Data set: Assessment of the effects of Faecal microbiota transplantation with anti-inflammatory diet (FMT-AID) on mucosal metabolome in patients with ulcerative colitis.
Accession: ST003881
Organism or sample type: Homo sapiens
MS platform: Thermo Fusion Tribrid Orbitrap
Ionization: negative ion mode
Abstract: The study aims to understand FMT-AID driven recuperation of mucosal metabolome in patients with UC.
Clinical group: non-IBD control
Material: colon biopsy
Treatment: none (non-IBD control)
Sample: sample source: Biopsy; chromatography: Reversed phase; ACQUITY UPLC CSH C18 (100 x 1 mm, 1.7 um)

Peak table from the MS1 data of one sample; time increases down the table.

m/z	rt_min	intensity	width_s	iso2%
220.0979	8.24	3.1e4	7	-
553.3365	8.24	2.6e4	7	-
237.0770	8.24	2.5e4	10	-
145.0505	8.24	2.1e4	92	-
261.1345	8.27	2.9e5	7	-
343.1401	8.27	2.3e5	10	-
371.0876	8.27	8.3e4	7	-
496.7217	8.27	5.6e4	5	-
335.1107	8.27	5.6e4	7	-
333.1114	8.27	3.8e4	10	-
200.1292	8.27	3.1e4	7	-
239.0536	8.27	2.0e4	16	-
173.0818	8.30	2.1e5	7	-
811.4561	8.30	1.0e5	7	-
398.1065	8.30	9.3e4	7	-
487.2417	8.30	9.1e4	7	-
381.1164	8.30	7.4e4	7	-
303.1387	8.30	5.7e4	7	-
569.3677	8.30	5.5e4	7	-
655.3686	8.30	4.7e4	5	-
297.1345	8.30	4.4e4	12	-
374.1761	8.30	3.5e4	12	-
828.4010	8.30	3.3e4	9	-
457.2310	8.30	1.9e4	9	-
361.1508	8.30	1.7e4	7	-
157.0869	8.33	4.1e4	17	-
855.4824	8.36	1.1e5	5	-
455.3245	8.36	9.3e4	7	-
286.1121	8.36	7.1e4	7	-
528.2682	8.36	4.0e4	9	-
317.1145	8.36	2.8e4	16	-
691.3537	8.39	5.3e4	12	-
116.9299	8.39	3.6e4	44	-
820.9066	8.39	3.4e4	7	-
329.0241	8.39	2.7e4	59	-
238.0722	8.39	2.7e4	17	-
540.6467	8.39	1.8e4	157	-
189.1131	8.42	1.6e5	12	-
231.1238	8.42	8.3e4	10	-
899.5083	8.42	8.0e4	5	-
649.7711	8.42	3.5e4	12	-
424.0834	8.42	2.3e4	9	-
210.0407	8.42	2.0e4	155	-
193.0505	8.45	1.4e5	9	-
831.4311	8.45	7.9e4	5	-
478.2947	8.45	3.0e4	80	-
372.2145	8.45	2.9e4	9	-
528.7114	8.45	2.9e4	38	-
400.1917	8.47	7.3e4	9	-
432.1816	8.47	4.0e4	9	-
797.4549	8.47	3.8e4	7	-
376.1342	8.47	3.2e4	9	-
279.0427	8.47	2.8e4	19	-
539.1827	8.47	2.3e4	23	-
702.2976	8.47	2.2e4	7	-
124.0073	8.50	2.2e5	58	-
259.1190	8.50	9.5e4	7	-
515.2190	8.50	8.2e4	9	-
768.8652	8.50	7.9e4	10	-
168.0301	8.50	6.3e4	10	-
125.0971	8.50	5.4e4	7	-
151.0260	8.50	5.2e4	30	-
184.0437	8.50	5.1e4	24	-
287.0228	8.50	4.6e4	7	-
277.0673	8.50	4.2e4	7	-
364.1254	8.50	3.5e4	183	-
302.1013	8.50	3.0e4	31	-
148.9496	8.50	2.7e4	68	-
281.0362	8.50	2.4e4	19	-
217.0299	8.50	2.3e4	28	-
296.0325	8.50	1.9e4	17	-
171.1026	8.53	2.1e5	9	-
128.0352	8.53	1.7e5	91	-
135.0311	8.53	1.7e5	75	-
179.0561	8.53	1.0e5	66	-
243.1239	8.53	7.4e4	12	-
146.0458	8.53	7.4e4	89	-
267.0737	8.53	7.2e4	26	-
306.0584	8.53	4.3e4	50	-
337.1234	8.53	4.1e4	9	-
136.8630	8.53	3.4e4	16	-
145.0617	8.53	3.0e4	30	-
297.0831	8.53	2.9e4	28	-
316.8748	8.53	2.3e4	73	-
255.1143	8.53	2.2e4	7	-
199.0070	8.53	1.8e4	112	-
359.1256	8.56	2.5e5	7	-
245.1397	8.56	8.4e4	7	-
241.0733	8.56	7.5e4	7	-
213.0745	8.56	3.8e4	7	-
183.0046	8.56	3.7e4	21	-
556.3727	8.56	3.7e4	7	-
269.1511	8.56	3.2e4	9	-
436.2840	8.56	3.0e4	73	-
560.2772	8.56	2.8e4	7	-
342.8777	8.56	2.8e4	73	-
203.1289	8.56	2.7e4	14	-
317.1510	8.56	2.5e4	23	-
375.1667	8.56	2.2e4	9	-
211.0976	8.59	4.1e4	10	-
601.3038	8.62	5.6e4	7	-
345.0191	8.62	3.5e4	93	-
182.0458	8.62	3.5e4	19	-
240.9110	8.62	2.9e4	80	-
635.8160	8.62	2.2e4	7	-
469.2100	8.65	3.9e4	7	-
177.0556	8.65	3.2e4	9	-
467.1692	8.65	3.1e4	7	-
243.0431	8.65	3.0e4	7	-
836.3678	8.65	2.9e4	12	-
231.1603	8.65	2.9e4	10	-
199.0975	8.68	9.8e4	10	-
360.2396	8.68	5.7e4	9	-
185.0818	8.68	4.6e4	72	-
194.0458	8.68	4.4e4	66	-
180.0301	8.68	3.7e4	174	-
355.1040	8.71	1.7e5	19	-
452.1504	8.71	4.9e4	16	-
693.8691	8.71	4.6e4	7	-
716.3642	8.71	4.1e4	7	-
670.2963	8.71	3.7e4	10	-
260.9165	8.71	3.4e4	75	-
453.2727	8.71	2.5e4	7	-
165.0556	8.74	7.9e4	7	-
319.1667	8.74	4.0e4	14	-
248.8872	8.74	3.1e4	65	-
155.0712	8.74	2.3e4	17	-
410.8653	8.74	2.1e4	75	-
258.9162	8.77	1.5e5	70	-
343.0034	8.77	1.0e5	79	-
239.0928	8.77	2.0e4	23	-
116.9306	8.77	2.0e4	35	-
207.0121	8.77	1.9e4	68	-
794.3210	8.77	1.7e4	26	-
207.0299	8.77	1.7e4	35	-
258.1713	8.79	8.3e4	7	-
152.0352	8.79	8.3e4	30	-
227.0901	8.79	4.7e4	7	-
245.1396	8.79	4.1e4	9	-
153.0192	8.79	2.2e4	159	-
118.9326	8.79	1.9e4	73	-
313.1197	8.82	9.9e4	7	-
178.0509	8.82	5.7e4	12	-
134.0610	8.82	2.0e4	12	-
273.1347	8.82	1.7e4	17	-
491.1387	8.85	2.6e5	7	-
289.1561	8.85	2.1e4	7	-
117.9361	8.85	1.7e4	61	-
395.1636	8.88	1.8e5	7	-
223.0958	8.88	4.4e4	7	-
253.1447	8.88	3.6e4	7	-
117.9249	8.88	2.1e4	64	-
257.0492	8.88	2.0e4	38	-
112.9873	8.88	1.9e4	10	-
267.1242	8.88	1.7e4	14	-
293.1609	8.91	9.3e4	10	-
347.0348	8.91	5.1e4	73	-
257.1662	8.91	4.4e4	10	-
265.1084	8.91	4.2e4	10	-
379.1881	8.91	3.0e4	19	-
247.0978	8.91	2.4e4	14	-
144.9233	8.94	2.8e5	57	-
131.9442	8.94	1.1e5	64	-
163.0399	8.94	8.1e4	47	-
221.9867	8.94	5.7e4	42	-
213.1132	8.94	4.6e4	16	-
328.9041	8.94	2.9e4	52	-
731.3287	8.94	2.1e4	17	-
134.8945	8.97	2.7e5	86	-
113.9262	8.97	1.5e5	70	-
136.8916	8.97	9.0e4	38	-
172.9913	8.97	5.6e4	43	-
773.3421	8.97	5.2e4	35	-
232.9927	8.97	3.8e4	28	-
222.0020	8.97	2.8e4	31	-
101.9413	8.97	2.0e4	56	-
329.1908	9.00	2.6e5	7	-
223.0976	9.00	1.7e5	7	-
407.2080	9.00	7.1e4	7	-
738.4056	9.00	6.2e4	5	-
136.8630	9.00	5.3e4	28	-
269.1397	9.00	4.2e4	24	-
663.8321	9.00	3.5e4	9	-
291.1717	9.00	3.2e4	9	-
257.1397	9.00	2.6e4	38	-
115.9228	9.00	2.2e4	16	-
219.8455	9.00	1.8e4	45	-
130.9289	9.00	1.7e4	101	-
345.1559	9.03	1.7e5	19	-
169.0141	9.03	4.7e4	110	-
381.2037	9.03	3.8e4	9	-
155.8655	9.03	3.0e4	26	-
302.1976	9.03	2.9e4	12	-
344.0068	9.03	1.8e4	82	-
159.1026	9.05	2.1e5	9	-
359.0349	9.05	1.8e5	45	-
772.3387	9.05	1.5e5	33	-
462.2999	9.05	1.3e5	30	-
464.3153	9.05	1.2e5	28	-
499.2404	9.05	1.0e5	10	-
663.3185	9.05	7.5e4	9	-
153.8685	9.05	5.3e4	24	-
128.9496	9.05	4.4e4	57	-
135.8946	9.05	3.3e4	38	-
299.0313	9.05	2.9e4	30	-
171.9468	9.05	2.7e4	43	-
198.9316	9.05	1.8e4	56	-
253.1084	9.08	1.7e5	7	-
272.1871	9.08	1.6e5	7	-
240.0515	9.08	1.6e5	12	-
183.1026	9.08	1.6e5	9	-
154.9904	9.08	1.2e5	7	-
225.1133	9.08	6.1e4	10	-
209.0820	9.08	4.5e4	9	-
134.8659	9.08	4.3e4	96	-
163.8973	9.08	3.9e4	31	-
287.1503	9.08	3.8e4	9	-
341.1148	9.08	3.3e4	10	-
119.9074	9.08	3.1e4	35	-
541.2665	9.08	2.6e4	10	-
166.0509	9.08	2.3e4	14	-
208.9215	9.08	2.2e4	35	-
481.3138	9.08	1.9e4	28	-
283.1555	9.11	3.8e4	14	-
243.8900	9.11	2.0e4	40	-
233.8612	9.11	2.0e4	23	-
201.8892	9.11	1.7e4	57	-
385.2239	9.14	2.2e5	9	-
132.8678	9.14	2.1e5	64	-
197.8079	9.14	1.9e5	19	-
195.8109	9.14	1.4e5	17	-
197.8899	9.14	1.0e5	14	-
134.8648	9.14	9.4e4	68	-
199.8050	9.14	7.6e4	17	-
207.9186	9.14	6.3e4	50	-
255.8224	9.14	5.7e4	26	-
257.8195	9.14	5.7e4	24	-
566.3575	9.14	4.6e4	7	-
417.2138	9.14	4.0e4	10	-
215.0515	9.14	3.8e4	9	-
205.8397	9.14	2.4e4	16	-
155.8741	9.14	2.3e4	21	-
201.8021	9.14	2.2e4	14	-
271.8352	9.14	2.1e4	23	-
208.0617	9.14	2.0e4	17	-
269.8382	9.14	1.8e4	19	-
248.9607	9.17	1.5e5	47	-
223.1341	9.17	6.8e4	7	-
174.0020	9.17	3.9e4	14	-
235.0978	9.17	3.7e4	7	-
197.9632	9.17	3.3e4	14	-
237.1122	9.17	2.0e4	10	-
215.1291	9.20	2.7e5	7	-
243.0626	9.20	1.7e5	26	-
129.9757	9.20	1.6e5	49	-
181.0717	9.20	1.3e5	96	-
158.8468	9.20	1.1e5	21	-
326.9038	9.20	9.8e4	52	-
173.1184	9.20	9.8e4	7	-
316.2136	9.20	8.6e4	9	-
159.8787	9.20	7.7e4	21	-
197.0205	9.20	6.5e4	12	-
166.8332	9.20	5.8e4	21	-
394.8914	9.20	5.4e4	43	-
241.1062	9.20	4.9e4	9	-
325.1665	9.20	4.9e4	17	-
152.0022	9.20	4.5e4	64	-
161.8425	9.20	4.5e4	21	-
271.1557	9.20	4.1e4	10	-
294.9540	9.20	4.1e4	16	-
267.0879	9.20	2.6e4	16	-
539.2513	9.20	2.2e4	14	-
231.0275	9.20	2.0e4	37	-
253.1450	9.23	2.7e5	12	-
289.0692	9.23	2.4e5	10	-
173.8944	9.23	2.2e5	21	-
175.8914	9.23	1.4e5	19	-
141.8681	9.23	1.3e5	19	-
174.8650	9.23	1.3e5	19	-
122.8942	9.23	1.2e5	21	-
92.9200	9.23	1.1e5	12	-
225.1499	9.23	1.1e5	7	-
130.8751	9.23	8.0e4	19	-
143.8652	9.23	7.8e4	19	-
336.8595	9.23	7.8e4	16	-
146.9233	9.23	7.7e4	63	-
199.1341	9.23	6.5e4	9	-
189.9317	9.23	6.4e4	12	-
168.8756	9.23	6.2e4	21	-
144.9433	9.23	5.5e4	12	-
178.9045	9.23	5.3e4	12	-
178.9204	9.23	5.0e4	16	-
161.8757	9.23	4.7e4	19	-
194.9243	9.23	4.5e4	84	-
124.8857	9.23	4.4e4	21	-
276.0181	9.23	4.3e4	10	-
188.9493	9.23	4.2e4	12	-
326.8306	9.23	3.9e4	16	-
237.1138	9.23	3.6e4	7	-
134.9145	9.23	3.1e4	17	-
102.9335	9.23	3.1e4	50	-
157.8630	9.23	3.0e4	23	-
142.8759	9.23	3.0e4	14	-
191.9291	9.23	3.0e4	16	-
148.9187	9.23	3.0e4	54	-
386.8421	9.23	2.6e4	12	-
171.8714	9.23	2.5e4	17	-
181.9002	9.23	2.5e4	16	-
155.9282	9.23	2.4e4	17	-
197.0432	9.23	2.3e4	17	-
320.8871	9.23	2.3e4	24	-
266.0886	9.23	2.2e4	24	-
387.1152	9.23	2.1e4	59	-
147.9391	9.23	2.0e4	16	-
259.9868	9.23	2.0e4	17	-
177.8885	9.23	1.9e4	17	-
159.8601	9.23	1.9e4	17	-
172.9580	9.23	1.8e4	14	-
144.8731	9.23	1.7e4	17	-
102.9488	9.26	2.4e5	12	-
157.0119	9.26	1.4e5	12	-
103.9202	9.26	1.3e5	14	-
241.1450	9.26	8.5e4	10	-
188.9332	9.26	8.5e4	16	-
304.9095	9.26	6.7e4	12	-
130.9836	9.26	5.5e4	14	-
322.8802	9.26	4.7e4	16	-
104.9280	9.26	3.8e4	16	-
233.9709	9.26	3.7e4	14	-
124.8912	9.26	3.4e4	19	-
135.0299	9.26	3.3e4	31	-
312.8515	9.26	3.2e4	14	-
94.9170	9.26	3.2e4	16	-
308.8645	9.26	2.9e4	21	-
145.9417	9.26	2.7e4	12	-
327.1358	9.26	2.7e4	12	-
262.0025	9.26	2.7e4	16	-
196.0229	9.26	2.3e4	17	-
297.1711	9.26	2.3e4	40	-
257.9194	9.26	2.2e4	10	-
272.9594	9.26	2.1e4	16	-
294.8806	9.26	1.8e4	17	-
227.1292	9.29	2.1e5	9	-
342.1019	9.29	1.5e5	7	-
417.1905	9.29	1.3e5	10	-
249.1138	9.29	1.3e5	9	-
399.2035	9.29	1.0e5	7	-
437.2168	9.29	8.2e4	9	-
289.1063	9.29	5.0e4	7	-
255.1220	9.29	4.4e4	7	-
221.1186	9.29	2.8e4	14	-
219.9553	9.29	2.2e4	17	-
315.1358	9.29	2.0e4	14	-
166.0145	9.29	1.7e4	47	-
367.2135	9.32	1.9e5	9	-
251.1293	9.32	1.7e5	7	-
272.1874	9.32	1.4e5	10	-
187.1341	9.32	1.1e5	9	-
431.2298	9.32	8.7e4	7	-
411.2399	9.32	7.0e4	7	-
451.2327	9.32	4.4e4	16	-
169.0870	9.32	3.6e4	28	-
259.1556	9.32	1.9e4	12	-
226.9883	9.32	1.8e4	17	-
301.1662	9.32	1.8e4	12	-
132.0301	9.32	1.8e4	89	-
166.9985	9.34	1.0e5	145	-
179.1078	9.34	6.9e4	7	-
527.2512	9.34	3.9e4	17	-
405.2061	9.34	3.2e4	14	-
309.1020	9.34	2.7e4	23	-
451.2454	9.34	1.8e4	10	-
383.2448	9.37	2.3e5	16	-
189.8582	9.37	2.2e5	9	-
329.2341	9.37	2.1e5	10	-
646.1904	9.37	1.5e5	9	-
658.1741	9.37	5.6e4	10	-
351.2303	9.37	5.0e4	7	-
632.1746	9.37	3.8e4	9	-
199.8870	9.37	3.3e4	7	-
207.8369	9.37	3.2e4	9	-
191.8553	9.37	3.2e4	7	-
409.2243	9.37	3.0e4	9	-
397.2215	9.37	2.6e4	9	-
441.1149	9.40	1.4e5	7	-
436.1964	9.40	1.1e5	7	-
233.1186	9.40	1.1e5	10	-
409.1776	9.40	5.3e4	5	-
189.1286	9.40	4.6e4	7	-
153.9000	9.40	2.9e4	9	-
682.1517	9.40	2.7e4	12	-
205.8398	9.40	2.3e4	7	-
650.1406	9.40	2.1e4	12	-
728.1577	9.40	1.8e4	7	-
421.2220	9.43	2.3e5	7	-
173.1183	9.43	1.9e5	9	-
197.8080	9.43	1.6e5	16	-
195.8109	9.43	1.3e5	16	-
199.8051	9.43	8.2e4	18	-
416.2299	9.43	6.6e4	7	-
